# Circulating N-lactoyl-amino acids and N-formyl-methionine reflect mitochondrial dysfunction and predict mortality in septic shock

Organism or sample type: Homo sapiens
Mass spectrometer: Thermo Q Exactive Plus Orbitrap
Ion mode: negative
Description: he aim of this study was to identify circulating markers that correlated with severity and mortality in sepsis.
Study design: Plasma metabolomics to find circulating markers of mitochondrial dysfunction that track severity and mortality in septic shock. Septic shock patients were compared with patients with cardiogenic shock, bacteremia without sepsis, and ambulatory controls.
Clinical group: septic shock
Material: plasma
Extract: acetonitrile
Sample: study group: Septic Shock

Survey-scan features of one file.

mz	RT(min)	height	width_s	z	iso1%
279.233	3.69	1.1e5	14	-	-
114.056	3.69	1.0e5	15	-	-
106.063	3.69	1.0e5	7	-	-
189.004	3.69	1.0e5	6	-	-
269.212	3.69	1.0e5	18	-	-
124.040	3.69	9.4e4	9	-	-
201.113	3.69	9.3e4	7	-	-
167.046	3.69	9.3e4	4	-	-
206.017	3.69	9.2e4	4	-	-
188.093	3.69	9.1e4	4	-	-
156.067	3.69	8.8e4	14	-	-
337.168	3.69	8.3e4	6	-	-
278.113	3.69	8.3e4	5	-	-
253.043	3.69	7.8e4	5	-	-
156.030	3.69	7.4e4	7	-	-
185.082	3.69	7.3e4	15	-	-
171.066	3.69	7.3e4	14	-	-
99.046	3.69	7.3e4	5	-	-
317.114	3.69	6.8e4	5	-	-
172.098	3.69	6.6e4	7	-	-
253.145	3.69	5.7e4	12	-	-
138.031	3.69	5.6e4	7	-	-
297.244	3.69	5.5e4	18	-	-
138.020	3.69	5.3e4	24	-	-
139.051	3.69	4.7e4	23	-	-
168.030	3.69	4.7e4	10	-	-
192.067	3.69	4.4e4	10	-	-
127.077	3.69	4.4e4	5	-	-
145.087	3.69	3.9e4	19	-	-
155.046	3.69	3.7e4	27	-	-
120.038	3.69	3.4e4	28	-	-
785.004	3.69	2.8e4	11	-	-
185.118	3.69	2.7e4	19	-	-
102.028	3.71	2.5e5	5	-	-
111.045	3.71	2.2e5	5	-	-
186.114	3.71	2.1e5	5	-	-
144.030	3.71	1.8e5	5	-	-
159.030	3.71	1.8e5	5	-	-
224.079	3.71	1.5e5	7	-	-
328.998	3.71	1.5e5	12	-	-
284.991	3.71	1.4e5	7	-	-
180.034	3.71	1.4e5	5	-	-
197.068	3.71	1.1e5	7	-	-
92.975	3.71	1.0e5	27	-	-
88.041	3.71	9.4e4	21	-	-
110.025	3.71	8.9e4	29	-	-
143.071	3.71	8.8e4	33	-	-
332.017	3.71	8.3e4	6	-	-
158.046	3.71	7.9e4	7	-	-
260.056	3.71	7.8e4	9	-	-
288.010	3.71	7.8e4	6	-	-
122.025	3.71	7.4e4	36	-	-
171.103	3.71	7.3e4	29	-	-
88.012	3.71	7.1e4	23	-	-
201.058	3.71	7.0e4	5	-	-
306.021	3.71	6.5e4	11	-	-
253.218	3.71	6.5e4	24	-	-
328.002	3.71	6.3e4	10	-	-
123.020	3.71	5.5e4	21	-	-
159.103	3.71	4.5e4	25	-	-
108.021	3.71	4.2e4	7	-	-
126.020	3.71	3.6e4	37	-	-
481.245	3.71	3.3e4	5	-	-
115.040	3.74	4.2e5	21	-	-
139.007	3.74	3.5e5	4	-	-
406.976	3.74	8.6e4	7	-	-
356.916	3.74	8.1e4	11	-	-
267.035	3.74	7.3e4	7	-	-
183.139	3.74	7.0e4	5	-	-
434.893	3.74	6.4e4	7	-	-
380.906	3.74	5.6e4	31	-	-
190.018	3.74	4.8e4	7	-	-
409.995	3.74	4.8e4	5	-	-
94.972	3.74	4.2e4	12	-	-
355.919	3.74	3.6e4	25	-	-
123.056	3.74	2.8e4	23	-	-
89.028	3.74	2.6e4	9	-	-
104.044	3.76	5.8e5	7	-	-
312.909	3.76	2.4e5	9	1	25
278.938	3.76	1.0e5	9	-	-
287.124	3.76	5.8e4	5	-	-
220.887	3.76	5.7e4	42	-	-
303.012	3.76	5.6e4	10	-	-
300.968	3.76	5.3e4	7	-	-
395.128	3.76	5.2e4	5	-	-
277.942	3.76	4.3e4	20	-	-
241.218	3.76	3.5e4	20	-	-
464.302	3.78	3.7e5	7	1	29
100.004	3.78	2.0e5	11	-	-
305.055	3.78	1.6e5	9	-	-
230.023	3.78	1.0e5	5	-	-
128.047	3.78	9.9e4	7	-	-
118.041	3.78	8.7e4	27	-	-
243.160	3.78	8.3e4	9	-	-
157.087	3.78	8.1e4	37	-	-
150.056	3.78	7.2e4	13	-	-
479.229	3.78	6.5e4	5	-	-
259.013	3.78	6.4e4	6	-	-
316.660	3.78	5.6e4	10	-	-
136.052	3.78	5.0e4	15	-	-
307.052	3.78	4.5e4	6	-	-
164.984	3.78	3.1e4	19	-	-
156.912	3.78	2.9e4	18	-	-
208.935	3.80	5.5e5	9	-	-
210.932	3.80	2.1e5	10	-	-
325.166	3.80	1.7e5	7	-	-
159.939	3.80	1.5e5	6	-	-
234.931	3.80	1.4e5	11	-	-
143.131	3.80	1.2e5	5	-	-
345.156	3.80	1.2e5	7	-	-
327.163	3.80	1.1e5	5	-	-
289.189	3.80	9.4e4	6	-	-
216.981	3.80	8.6e4	5	-	-
187.121	3.80	7.8e4	5	-	-
232.976	3.80	6.4e4	6	-	-
209.934	3.80	5.8e4	7	-	-
158.871	3.80	5.3e4	14	-	-
208.062	3.80	5.2e4	10	-	-
291.186	3.80	3.5e4	5	-	-
102.056	3.80	2.9e4	34	-	-
252.942	3.82	6.7e5	40	-	-
160.936	3.82	5.6e5	6	-	-
135.895	3.82	5.3e5	9	1	7
242.044	3.82	4.0e5	7	-	-
343.995	3.82	3.6e5	7	-	-
220.971	3.82	3.6e5	11	-	-
254.939	3.82	2.8e5	11	-	-
132.900	3.82	2.6e5	9	-	-
238.913	3.82	2.0e5	5	-	-
233.084	3.82	2.0e5	7	-	-
195.906	3.82	1.7e5	10	-	-
244.041	3.82	1.6e5	7	-	-
251.945	3.82	1.4e5	13	-	-
222.968	3.82	1.4e5	11	-	-
248.064	3.82	1.3e5	19	-	-
236.103	3.82	1.3e5	7	-	-
253.942	3.82	1.3e5	11	-	-
159.845	3.82	1.3e5	13	-	-
179.056	3.82	1.3e5	7	-	-
267.045	3.82	9.2e4	7	-	-
117.929	3.82	9.0e4	17	-	-
347.147	3.82	8.2e4	6	-	-
303.002	3.82	7.6e4	12	-	-
275.036	3.82	7.5e4	10	-	-
291.084	3.82	6.6e4	6	-	-
197.046	3.82	6.5e4	7	-	-
349.145	3.82	6.0e4	6	-	-
391.209	3.82	5.7e4	5	-	-
250.061	3.82	5.7e4	9	-	-
442.142	3.82	5.6e4	9	-	-
154.062	3.82	5.5e4	7	-	-
132.946	3.82	5.2e4	9	-	-
446.182	3.82	4.9e4	5	-	-
301.052	3.82	4.6e4	11	-	-
132.020	3.82	4.6e4	22	-	-
266.998	3.82	3.9e4	7	-	-
114.935	3.82	3.8e4	20	-	-
233.935	3.82	3.5e4	7	-	-
182.950	3.82	3.0e4	9	-	-
365.118	3.82	3.0e4	19	-	-
224.028	3.84	7.1e5	5	-	-
276.978	3.84	5.1e5	8	-	-
166.835	3.84	5.0e5	9	-	-
262.039	3.84	4.4e5	6	-	-
336.073	3.84	3.9e5	4	-	-
98.967	3.84	3.8e5	18	-	-
174.964	3.84	3.6e5	13	1	11
147.047	3.84	3.3e5	6	-	-
100.023	3.84	3.1e5	6	-	-
154.881	3.84	3.0e5	10	-	-
201.027	3.84	3.0e5	9	-	-
168.832	3.84	2.4e5	9	-	-
181.072	3.84	2.2e5	8	-	-
169.834	3.84	2.1e5	14	-	-
115.015	3.84	2.1e5	11	-	-
158.021	3.84	1.9e5	10	-	-
167.837	3.84	1.7e5	17	-	-
144.012	3.84	1.7e5	6	-	-
278.975	3.84	1.7e5	9	-	-
371.105	3.84	1.5e5	9	-	-
161.842	3.84	1.5e5	13	-	-
159.024	3.84	1.4e5	6	-	-
199.805	3.84	1.4e5	17	-	-
128.999	3.84	1.4e5	5	-	-
181.000	3.84	1.3e5	10	-	-
226.024	3.84	1.2e5	4	-	-
275.982	3.84	1.1e5	10	-	-
193.035	3.84	9.8e4	4	-	-
173.968	3.84	9.4e4	10	-	-
168.858	3.84	9.0e4	10	-	-
216.051	3.84	8.8e4	5	-	-
215.033	3.84	8.7e4	6	-	-
277.978	3.84	8.6e4	8	-	-
156.044	3.84	8.2e4	6	-	-
92.932	3.84	7.9e4	8	-	-
294.994	3.84	7.2e4	8	-	-
130.996	3.84	7.1e4	6	-	-
173.057	3.84	7.0e4	10	-	-
319.998	3.84	6.9e4	5	-	-
99.009	3.84	6.9e4	14	-	-
153.869	3.84	6.7e4	8	-	-
202.072	3.84	6.7e4	5	-	-
214.997	3.84	6.1e4	14	-	-
87.020	3.84	5.9e4	24	-	-
222.991	3.84	5.5e4	9	-	-
157.037	3.84	5.3e4	6	-	-
346.118	3.84	5.2e4	8	-	-
373.102	3.84	5.2e4	10	-	-
300.068	3.84	5.1e4	16	-	-
342.078	3.84	5.1e4	9	-	-
163.839	3.84	5.0e4	15	-	-
187.061	3.84	5.0e4	9	-	-
398.105	3.84	4.9e4	9	-	-
300.749	3.84	4.9e4	10	-	-
144.103	3.84	4.7e4	6	-	-
231.028	3.84	4.6e4	10	-	-
232.088	3.84	4.5e4	5	-	-
302.746	3.84	4.3e4	6	-	-
105.038	3.84	4.3e4	29	-	-
177.041	3.84	4.3e4	13	-	-
217.030	3.84	4.2e4	6	-	-
122.036	3.84	4.2e4	18	-	-
221.971	3.84	4.0e4	7	-	-
183.016	3.84	3.6e4	5	-	-
120.057	3.84	3.4e4	19	-	-
330.919	3.86	7.1e5	9	1	27
210.842	3.86	6.3e5	9	-	-
229.048	3.86	5.7e5	6	-	-
270.798	3.86	5.5e5	10	-	-
266.804	3.86	5.4e5	9	-	-
219.037	3.86	5.1e5	6	-	-
235.069	3.86	4.6e5	5	-	-
208.845	3.86	4.5e5	9	-	-
199.038	3.86	3.8e5	6	-	-
246.992	3.86	3.6e5	6	-	-
157.027	3.86	3.5e5	6	-	-
212.840	3.86	3.0e5	9	-	-
173.004	3.86	3.0e5	6	-	-
197.808	3.86	2.9e5	15	-	-
284.775	3.86	2.8e5	9	-	-
195.811	3.86	2.3e5	15	-	-
286.772	3.86	2.3e5	9	-	-
231.046	3.86	2.2e5	5	-	-
328.757	3.86	2.1e5	8	-	-
249.061	3.86	2.0e5	6	-	-
329.923	3.86	2.0e5	9	-	-
130.957	3.86	1.9e5	9	-	-
272.795	3.86	1.9e5	9	-	-
269.051	3.86	1.7e5	5	-	-
282.778	3.86	1.7e5	10	-	-
237.066	3.86	1.6e5	5	-	-
221.034	3.86	1.6e5	6	-	-
293.176	3.86	1.4e5	9	-	-
509.276	3.86	1.4e5	5	-	-
175.001	3.86	1.4e5	6	-	-
121.051	3.86	1.3e5	9	-	-
186.077	3.86	1.2e5	6	-	-
226.816	3.86	1.2e5	10	-	-
267.073	3.86	1.1e5	5	-	-
224.819	3.86	1.1e5	9	-	-
171.832	3.86	1.1e5	15	-	-
329.153	3.86	1.1e5	6	-	-
166.861	3.86	1.0e5	11	-	-
288.769	3.86	8.8e4	9	-	-
386.716	3.86	8.7e4	8	-	-
132.954	3.86	8.2e4	8	-	-
261.001	3.86	7.8e4	5	-	-
214.837	3.86	7.8e4	9	-	-
402.689	3.86	7.2e4	8	-	-
345.165	3.86	6.8e4	6	-	-
228.813	3.86	6.8e4	8	-	-
92.925	3.86	6.6e4	15	-	-
277.096	3.86	6.6e4	6	-	-
303.050	3.86	6.0e4	5	-	-
388.713	3.86	5.6e4	6	-	-
185.022	3.86	5.5e4	5	-	-
476.183	3.86	5.2e4	6	-	-
460.648	3.86	5.2e4	9	-	-
462.645	3.86	5.1e4	5	-	-
502.633	3.86	5.0e4	8	-	-
155.866	3.86	4.9e4	8	-	-
217.011	3.86	4.8e4	8	-	-
346.728	3.86	4.8e4	8	-	-
134.047	3.86	4.6e4	25	-	-
170.855	3.86	4.5e4	9	-	-
458.651	3.86	4.4e4	9	-	-
221.053	3.86	4.2e4	9	-	-
446.671	3.86	4.1e4	6	-	-
271.041	3.86	4.1e4	9	-	-
130.087	3.86	3.7e4	14	-	-
94.005	3.86	3.5e4	25	-	-
518.606	3.86	3.4e4	8	-	-
127.040	3.86	3.1e4	18	-	-
257.925	3.86	3.1e4	6	-	-
140.913	3.88	3.3e5	14	-	-
326.760	3.88	2.6e5	8	-	-
142.910	3.88	2.4e5	14	-	-
324.763	3.88	1.2e5	8	-	-
342.734	3.88	1.2e5	8	-	-
188.898	3.88	1.2e5	12	-	-
384.719	3.88	1.1e5	8	-	-
344.731	3.88	9.6e4	8	-	-
400.692	3.88	6.8e4	9	-	-
259.113	3.88	5.8e4	8	-	-
442.677	3.88	5.7e4	8	-	-
444.674	3.88	5.7e4	8	-	-
340.736	3.88	4.6e4	6	-	-
382.722	3.88	4.3e4	6	-	-
236.953	3.88	4.2e4	15	-	-
578.563	3.88	3.7e4	6	-	-
560.591	3.88	3.3e4	5	-	-
130.041	3.88	2.9e4	12	-	-
87.045	3.90	4.6e5	6	-	-
231.064	3.90	1.9e5	6	-	-
294.113	3.90	1.4e5	5	-	-
142.020	3.93	2.3e5	18	-	-
127.001	3.93	9.6e4	15	-	-
195.087	3.93	8.6e4	7	-	-
251.129	3.93	7.8e4	5	-	-
325.081	3.93	6.5e4	8	-	-
241.145	3.93	6.2e4	8	-	-
233.061	3.93	5.3e4	7	-	-
316.890	3.93	4.7e4	14	-	-
125.900	3.93	4.1e4	10	-	-
105.019	3.93	2.7e4	8	-	-
130.023	3.93	2.4e4	8	-	-
94.972	3.93	2.3e4	8	-	-
99.046	3.95	6.7e5	7	-	-
160.062	3.95	9.3e4	7	-	-
143.035	3.95	8.6e4	7	-	-
212.887	3.95	3.7e4	8	-	-
236.057	3.95	2.6e4	5	-	-
250.835	3.97	8.1e4	8	-	-
248.838	3.97	6.3e4	8	-	-
192.876	3.97	4.7e4	8	-	-
190.879	3.97	4.7e4	7	-	-
292.845	3.97	4.3e4	5	-	-
234.887	3.97	3.9e4	8	-	-
255.822	3.97	3.7e4	7	-	-
252.832	3.97	3.5e4	7	-	-
214.884	3.97	3.3e4	9	-	-
85.005	3.99	6.8e5	22	1	2
116.973	3.99	3.7e5	9	-	-
119.947	3.99	3.6e5	18	-	-
131.071	3.99	1.5e5	15	-	-
74.962	3.99	1.3e5	10	-	-
118.970	3.99	1.2e5	8	-	-
132.921	3.99	7.7e4	9	-	-
198.892	3.99	6.6e4	8	-	-
134.918	3.99	5.5e4	9	-	-
76.959	3.99	5.5e4	10	-	-
274.880	3.99	5.1e4	7	-	-
272.883	3.99	5.0e4	7	-	-
200.890	3.99	4.1e4	7	-	-
99.958	3.99	4.1e4	5	-	-
257.819	3.99	4.0e4	7	-	-
232.890	3.99	3.9e4	7	-	-
296.927	3.99	3.0e4	5	-	-
290.848	3.99	2.8e4	7	-	-
118.005	3.99	2.7e4	9	-	-
99.007	4.01	1.9e5	9	-	-
167.932	4.01	1.7e5	16	-	-
94.981	4.01	1.6e5	18	-	-
300.040	4.01	1.1e5	8	-	-
222.937	4.01	7.2e4	6	-	-
156.965	4.01	7.1e4	6	-	-
169.929	4.01	5.8e4	10	-	-
100.986	4.01	5.1e4	6	-	-
143.021	4.01	5.0e4	14	-	-
138.988	4.01	4.2e4	12	-	-
204.971	4.01	3.9e4	5	-	-
180.926	4.01	2.7e4	5	-	-
182.989	4.01	2.7e4	5	-	-
158.989	4.01	2.5e4	9	-	-
130.931	4.01	2.5e4	8	-	-
76.970	4.01	2.4e4	7	-	-
111.020	4.03	4.1e5	7	-	-
172.958	4.03	6.0e4	8	-	-
234.976	4.03	4.0e4	13	-	-
133.051	4.05	6.2e5	6	-	-
225.065	4.05	3.3e5	9	-	-
155.010	4.05	3.2e5	5	-	-
319.000	4.05	3.1e5	7	-	-
188.056	4.05	2.4e5	8	-	-
182.032	4.05	1.7e5	25	-	-
307.068	4.05	1.1e5	5	-	-
283.023	4.05	1.1e5	11	-	-
378.956	4.05	9.7e4	5	-	-
541.266	4.07	4.8e5	7	1	27
165.019	4.07	4.5e5	5	-	-
285.086	4.07	3.8e5	7	-	-
429.154	4.07	2.9e5	4	-	-
320.997	4.07	2.2e5	6	-	-
147.030	4.07	2.0e5	11	-	-
239.059	4.07	2.0e5	6	-	-
277.015	4.07	1.8e5	9	-	-
247.063	4.07	1.8e5	12	-	-
185.022	4.07	8.3e4	5	-	-
287.990	4.09	3.9e5	9	-	-
273.986	4.09	3.8e5	8	-	-
